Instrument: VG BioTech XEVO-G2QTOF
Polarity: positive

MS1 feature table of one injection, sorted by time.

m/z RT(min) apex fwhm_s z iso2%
303.884 0.06 1.3e2 2 - -
139.962 0.06 3.1e2 2 - -
107.951 0.08 1.9e2 4 - -
140.995 0.08 1.2e2 1 - -
223.063 0.09 1.1e2 3 - -
142.956 0.11 1.1e2 1 - -
146.935 0.11 1.3e2 6 - -
139.961 0.12 2.4e2 1 - -
128.955 0.12 2.1e2 2 - -
182.963 0.13 1.3e2 2 - -
143.957 0.14 2.6e2 2 - -
156.965 0.14 1.4e2 4 - -
117.931 0.16 1.5e2 3 - -
163.939 0.20 2.0e2 4 - -
184.982 0.20 2.3e2 3 - -
142.957 0.20 2.0e2 3 - -
147.931 0.20 1.1e2 3 - -
96.961 0.21 2.2e2 3 - -
156.967 0.21 1.9e2 4 - -
184.987 0.22 2.3e2 6 1 27
97.969 0.23 2.4e2 2 - -
182.961 0.23 1.5e2 6 - -
107.948 0.23 1.1e2 8 - -
117.935 0.23 1.8e2 3 - -
159.964 0.24 4.7e2 2 - -
142.961 0.25 2.6e2 2 - -
97.965 0.25 1.9e2 4 - -
184.982 0.25 1.8e2 2 - -
145.958 0.25 1.2e2 2 - -
146.938 0.25 1.1e2 3 - -
149.931 0.26 1.1e2 3 - -
145.932 0.27 2.5e2 2 - -
171.993 0.27 2.0e2 2 - -
154.966 0.27 1.1e2 2 - -
159.967 0.28 4.3e2 4 - -
143.959 0.28 3.6e2 2 - -
107.952 0.28 1.4e2 5 - -
156.969 0.28 1.3e2 1 - -
142.962 0.29 1.9e2 3 - -
149.929 0.30 1.2e2 6 - -
149.934 0.30 1.1e2 3 - -
159.971 0.31 1.8e2 2 - -
97.966 0.32 1.4e2 5 - -
142.958 0.32 1.4e2 6 - -
161.966 0.32 1.4e2 3 - -
147.932 0.35 1.5e2 3 - -
182.988 0.36 2.8e2 10 - -
159.967 0.36 3.2e2 7 - -
171.994 0.37 1.5e2 2 - -
163.942 0.38 2.6e2 1 - -
96.963 0.38 1.4e2 5 - -
159.969 0.40 3.1e2 3 - -
118.943 0.41 2.6e2 2 - -
163.938 0.41 2.6e2 14 - -
184.983 0.41 2.0e2 5 - -
154.969 0.41 1.3e2 3 - -
142.960 0.41 2.0e2 3 - -
117.937 0.41 1.6e2 3 - -
139.962 0.43 1.7e2 7 - -
97.966 0.43 1.4e2 1 - -
171.988 0.44 1.7e2 6 - -
156.969 0.45 1.1e2 2 - -
131.971 0.45 1.1e2 3 - -
96.960 0.46 1.7e2 3 - -
156.965 0.46 1.3e2 9 - -
182.985 0.46 3.9e2 9 - -
147.931 0.46 1.4e2 5 - -
149.929 0.46 1.1e2 2 - -
182.962 0.47 1.5e2 3 - -
159.966 0.47 3.7e2 5 - -
139.966 0.50 2.5e2 3 - -
142.964 0.52 1.5e2 3 - -
159.969 0.53 2.6e2 2 - -
163.936 0.53 1.6e2 2 - -
142.956 0.53 1.1e2 2 - -
163.944 0.53 1.2e2 3 - -
118.943 0.54 2.5e2 2 - -
107.948 0.54 1.7e2 4 - -
156.969 0.54 1.4e2 2 - -
130.006 0.54 1.1e2 2 - -
169.980 0.54 1.1e2 4 - -
113.966 0.54 3.4e2 2 - -
182.988 0.55 2.9e2 2 - -
117.933 0.55 1.9e2 6 - -
113.963 0.57 3.3e2 5 - -
159.964 0.57 2.0e2 3 - -
139.964 0.57 1.8e2 2 - -
171.996 0.57 1.1e2 4 - -
182.983 0.58 4.2e2 4 - -
159.967 0.58 2.6e2 9 - -
171.989 0.59 1.2e2 2 - -
182.987 0.60 3.7e2 2 - -
118.936 0.60 1.2e2 3 - -
145.929 0.60 1.6e2 3 - -
159.971 0.61 1.7e2 2 - -
158.000 0.62 2.0e2 4 - -
186.978 0.62 1.1e2 5 - -
171.993 0.62 1.6e2 3 - -
143.957 0.66 2.3e2 7 - -
131.971 0.66 1.1e2 5 - -
128.970 0.66 1.1e2 4 - -
163.941 0.67 1.9e2 4 - -
154.965 0.67 1.4e2 2 - -
156.968 0.68 1.8e2 3 - -
184.986 0.69 1.9e2 2 - -
107.949 0.69 1.4e2 5 - -
94.546 0.72 1.8e2 5 - -
240.954 0.73 4.6e2 4 - -
84.011 0.73 1.6e2 4 - -
83.038 0.75 3.8e2 3 - -
83.536 0.75 2.5e2 4 - -
214.917 0.75 1.9e2 4 - -
198.124 0.86 3.7e2 4 - -
159.050 0.93 5.0e2 6 - -
87.043 0.93 2.0e2 10 - -
441.102 0.95 4.3e2 6 - -
186.075 0.95 4.1e2 7 - -
476.169 0.95 4.0e2 8 - -
146.048 0.95 3.9e2 5 - -
139.040 0.95 3.7e2 4 - -
111.045 0.95 3.0e2 7 - -
441.116 0.95 2.5e2 5 - -
222.096 0.95 2.3e2 4 - -
738.158 0.95 2.2e2 5 - -
365.105 0.95 2.2e2 8 - -
137.079 0.95 2.1e2 5 - -
345.134 0.95 2.1e2 3 - -
115.035 0.95 1.9e2 10 - -
259.131 0.95 1.7e2 11 - -
397.044 0.95 1.3e2 6 - -
645.167 0.97 5.0e2 5 - -
128.108 0.97 4.8e2 4 - -
174.111 0.97 4.4e2 7 - -
193.070 0.97 3.9e2 7 - -
171.115 0.97 3.7e2 8 - -
182.082 0.97 3.5e2 8 - -
217.121 0.97 3.5e2 5 - -
279.054 0.97 3.3e2 13 - -
192.049 0.97 3.1e2 3 - -
275.994 0.97 3.1e2 4 - -
157.052 0.97 2.8e2 7 - -
367.099 0.97 2.8e2 5 - -
558.092 0.97 2.4e2 5 - -
210.076 0.97 2.1e2 4 - -
285.116 0.97 1.9e2 5 - -
183.072 0.97 1.9e2 7 - -
603.152 0.97 1.9e2 8 - -
129.055 0.97 1.8e2 7 - -
183.046 0.97 1.6e2 6 - -
142.085 0.97 1.4e2 9 - -
190.114 0.97 1.3e2 8 - -
72.081 0.99 4.8e2 5 - -
220.115 0.99 3.5e2 6 - -
354.106 0.99 3.3e2 6 - -
188.126 0.99 3.0e2 7 - -
101.060 0.99 2.8e2 6 - -
265.014 0.99 1.8e2 9 - -
205.089 0.99 1.6e2 5 - -
133.049 0.99 1.6e2 14 - -
546.138 0.99 1.6e2 7 - -
186.112 0.99 1.4e2 6 - -
738.131 0.99 1.2e2 6 - -
261.000 0.99 1.1e2 8 - -
664.110 1.00 4.6e2 7 - -
256.130 1.00 4.5e2 5 - -
361.055 1.00 3.9e2 7 - -
202.072 1.00 2.1e2 8 - -
101.024 1.00 2.0e2 15 - -
251.643 1.00 1.8e2 7 - -
605.014 1.02 2.0e2 4 - -
219.137 1.02 1.6e2 4 - -
129.017 1.05 4.5e2 8 - -
146.089 1.05 1.6e2 5 - -
116.036 1.06 1.4e2 3 - -
172.059 1.07 2.7e2 6 - -
194.135 1.07 2.0e2 2 - -
172.979 1.07 1.8e2 4 - -
264.023 1.07 1.6e2 12 - -
324.021 1.07 1.2e2 8 - -
325.112 1.07 3.1e2 4 - -
188.054 1.07 1.6e2 8 - -
157.046 1.07 1.4e2 4 - -
169.015 1.07 1.2e2 4 - -
251.136 1.08 4.4e2 3 - -
351.070 1.08 2.6e2 4 - -
189.955 1.08 1.1e2 5 - -
275.121 1.10 3.8e2 4 - -
230.989 1.10 3.2e2 4 - -
396.042 1.10 2.0e2 12 - -
233.943 1.10 1.9e2 3 - -
220.120 1.10 1.6e2 4 - -
223.065 1.10 1.4e2 6 - -
591.952 1.10 1.1e2 4 - -
229.966 1.10 1.1e2 3 - -
361.055 1.10 3.2e2 2 - -
204.089 1.10 2.6e2 4 - -
333.966 1.10 1.9e2 3 - -
146.047 1.10 1.8e2 4 - -
161.045 1.10 1.5e2 14 - -
198.149 1.11 2.3e2 10 - -
89.023 1.12 4.2e2 5 - -
291.020 1.12 3.7e2 4 - -
286.913 1.12 2.5e2 2 - -
142.087 1.12 1.8e2 3 - -
246.062 1.12 1.6e2 2 - -
187.940 1.12 1.6e2 3 - -
99.008 1.12 1.5e2 4 - -
143.034 1.12 3.8e2 10 - -
284.137 1.12 1.6e2 3 - -
154.004 1.12 1.3e2 4 - -
128.068 1.12 1.2e2 5 - -
172.096 1.13 2.5e2 3 - -
192.051 1.13 2.5e2 2 - -
307.081 1.13 2.5e2 4 - -
171.028 1.13 2.2e2 1 - -
157.021 1.13 2.1e2 3 - -
264.017 1.13 1.2e2 3 - -
233.946 1.13 2.4e2 2 - -
229.152 1.13 2.1e2 2 - -
334.969 1.13 2.0e2 2 - -
361.060 1.13 1.9e2 1 - -
134.047 1.13 1.6e2 1 - -
192.048 1.13 1.4e2 4 - -
111.007 1.13 1.3e2 2 - -
113.024 1.13 1.2e2 4 - -
361.048 1.14 2.3e2 10 - -
324.974 1.14 2.1e2 2 - -
139.041 1.14 1.8e2 2 - -
217.115 1.14 1.8e2 3 - -
168.052 1.14 1.6e2 10 - -
251.644 1.14 1.6e2 2 - -
265.017 1.14 1.5e2 2 - -
382.079 1.14 2.0e2 6 - -
142.125 1.14 1.6e2 3 - -
294.192 1.14 1.4e2 2 - -
275.071 1.14 1.5e2 2 - -
230.984 1.15 1.6e2 2 - -
171.032 1.15 1.6e2 2 - -
261.047 1.15 1.1e2 1 - -
162.076 1.15 2.2e2 5 - -
146.081 1.15 1.9e2 5 - -
451.998 1.15 1.5e2 5 - -
189.957 1.16 2.0e2 2 - -
147.077 1.16 1.5e2 6 - -
128.950 1.16 1.4e2 15 - -
259.129 1.16 1.4e2 2 - -
174.111 1.16 3.0e2 5 - -
274.094 1.16 2.9e2 4 - -
72.082 1.16 2.7e2 7 - -
229.973 1.16 2.2e2 5 - -
141.962 1.16 2.1e2 2 - -
106.050 1.16 1.5e2 2 - -
238.070 1.16 1.4e2 2 - -
451.979 1.16 1.2e2 5 - -
229.977 1.16 2.4e2 3 - -
187.941 1.17 2.2e2 8 - -
142.087 1.17 1.4e2 3 - -
382.017 1.17 1.3e2 2 - -
130.969 1.17 1.6e2 6 - -
379.983 1.17 1.4e2 5 - -
133.051 1.17 1.2e2 7 - -
72.080 1.18 3.6e2 3 - -
158.961 1.18 3.1e2 6 - -
138.057 1.18 2.5e2 5 - -
109.028 1.18 1.4e2 3 - -
141.958 1.20 3.7e2 4 - -
128.071 1.20 2.6e2 6 - -
161.044 1.20 2.0e2 4 - -
116.071 1.20 1.7e2 5 - -
299.935 1.20 1.7e2 4 - -
172.093 1.20 1.2e2 4 - -
405.013 1.21 1.9e2 6 - -
143.952 1.21 1.9e2 3 - -
241.152 1.21 1.7e2 2 - -
261.038 1.21 1.6e2 3 - -
589.075 1.21 1.3e2 4 - -
380.981 1.21 1.1e2 5 - -
152.056 1.22 1.6e2 6 - -
113.963 1.22 1.4e2 13 - -
146.119 1.23 4.3e2 7 - -
451.988 1.23 1.6e2 7 - -
146.115 1.24 4.8e2 8 - -
215.140 1.24 2.8e2 4 - -
382.024 1.24 1.7e2 6 - -
245.946 1.24 1.1e2 7 - -
140.000 1.24 1.1e2 5 - -
204.085 1.26 3.7e2 6 - -
147.073 1.26 2.4e2 6 - -
143.037 1.26 2.0e2 4 - -
215.136 1.26 1.7e2 5 - -
299.929 1.26 1.5e2 8 - -
215.014 1.26 1.3e2 7 - -
588.056 1.26 1.2e2 4 - -
394.993 1.27 4.8e2 8 - -
391.986 1.27 3.8e2 7 - -
166.087 1.27 1.5e2 7 - -
452.991 1.27 1.4e2 5 - -
223.063 1.27 1.3e2 8 - -
173.964 1.27 1.3e2 6 - -
152.069 1.27 1.2e2 4 - -
112.012 1.27 1.2e2 8 - -
500.082 1.29 2.6e2 8 - -
115.041 1.29 1.8e2 9 - -
189.042 1.30 3.6e2 8 - -
193.031 1.30 1.9e2 10 - -
130.966 1.30 1.6e2 8 - -
101.022 1.30 1.3e2 8 - -
160.060 1.31 4.6e2 6 - -
544.076 1.31 4.3e2 9 1 -
158.964 1.31 1.3e2 7 - -
204.120 1.31 1.2e2 9 - -
97.028 1.31 1.2e2 21 - -
141.016 1.31 1.2e2 5 - -
188.058 1.31 1.2e2 7 - -
188.128 1.34 3.9e2 11 - -
277.033 1.34 3.9e2 8 - -
133.050 1.34 1.2e2 7 - -
344.089 1.35 2.5e2 8 - -
231.097 1.35 1.8e2 2 - -
133.031 1.35 1.4e2 5 - -
187.002 1.35 1.3e2 7 - -
219.966 1.35 1.2e2 12 - -
335.080 1.37 4.7e2 8 - -
150.056 1.37 4.3e2 7 - -
116.070 1.37 2.3e2 7 - -
470.076 1.37 1.7e2 6 - -
148.099 1.37 1.5e2 4 - -
143.952 1.37 1.2e2 16 - -
347.975 1.37 2.2e2 5 - -
114.052 1.37 1.5e2 6 - -
183.071 1.37 1.2e2 6 - -
203.057 1.37 1.1e2 4 - -
215.140 1.39 3.1e2 8 - -
277.068 1.39 2.6e2 8 - -
292.953 1.39 1.8e2 4 - -
335.975 1.39 1.5e2 9 - -
143.030 1.39 1.4e2 7 - -
190.108 1.40 2.5e2 10 - -
307.078 1.41 2.8e2 7 - -
174.075 1.41 2.2e2 11 - -
440.064 1.41 1.5e2 10 - -
114.055 1.41 1.4e2 11 - -
204.033 1.42 4.5e2 8 - -
242.981 1.42 3.1e2 5 1 -
395.987 1.42 1.9e2 19 - -
347.983 1.42 1.6e2 7 - -
144.095 1.42 1.6e2 10 - -
148.034 1.42 1.2e2 8 - -
171.112 1.42 1.1e2 7 - -
174.113 1.44 4.0e2 6 - -
287.979 1.44 2.2e2 13 - -
145.052 1.44 1.1e2 6 - -
407.037 1.47 3.5e2 9 - -
391.983 1.49 4.1e2 9 - -
545.079 1.49 2.5e2 5 - -
138.056 1.49 1.8e2 7 - -
544.065 1.49 1.8e2 18 - -
120.065 1.49 1.7e2 11 - -
408.036 1.49 1.7e2 9 - -
332.089 1.49 1.6e2 9 - -
874.954 1.49 1.5e2 8 - -
144.101 1.50 4.1e2 6 - -
215.015 1.50 3.2e2 8 - -
407.024 1.50 3.1e2 7 - -
162.076 1.50 2.7e2 11 - -
68.998 1.50 2.1e2 8 - -
232.989 1.50 1.9e2 11 - -
277.067 1.52 3.6e2 11 - -
164.073 1.52 2.6e2 11 - -
68.994 1.52 1.9e2 8 - -
210.059 1.52 1.7e2 8 - -
171.029 1.52 1.1e2 23 - -
212.006 1.53 3.6e2 8 - -
190.068 1.53 3.5e2 7 - -
435.976 1.53 3.0e2 23 - -
172.062 1.53 2.1e2 8 - -
282.121 1.53 1.6e2 6 - -
87.007 1.53 1.1e2 13 - -
440.984 1.55 3.1e2 9 - -
206.011 1.55 3.0e2 10 - -
158.154 1.55 1.7e2 9 - -
282.114 1.55 1.4e2 6 - -
332.559 1.56 2.7e2 6 - -
664.121 1.56 1.8e2 10 - -
274.099 1.56 1.1e2 7 - -
274.085 1.57 2.1e2 9 - -
147.076 1.57 1.7e2 5 - -
242.062 1.57 1.4e2 7 - -
256.130 1.60 5.0e2 5 - -
542.050 1.60 1.8e2 5 - -
189.034 1.60 1.6e2 20 - -
257.125 1.60 1.3e2 4 - -
206.102 1.60 1.2e2 17 - -
187.940 1.61 1.7e2 16 - -
277.027 1.61 1.6e2 4 - -
664.113 1.61 1.2e2 4 - -
165.057 1.61 2.1e2 2 - -
252.142 1.61 2.1e2 4 - -
158.043 1.61 1.3e2 14 - -
131.052 1.61 1.2e2 5 - -
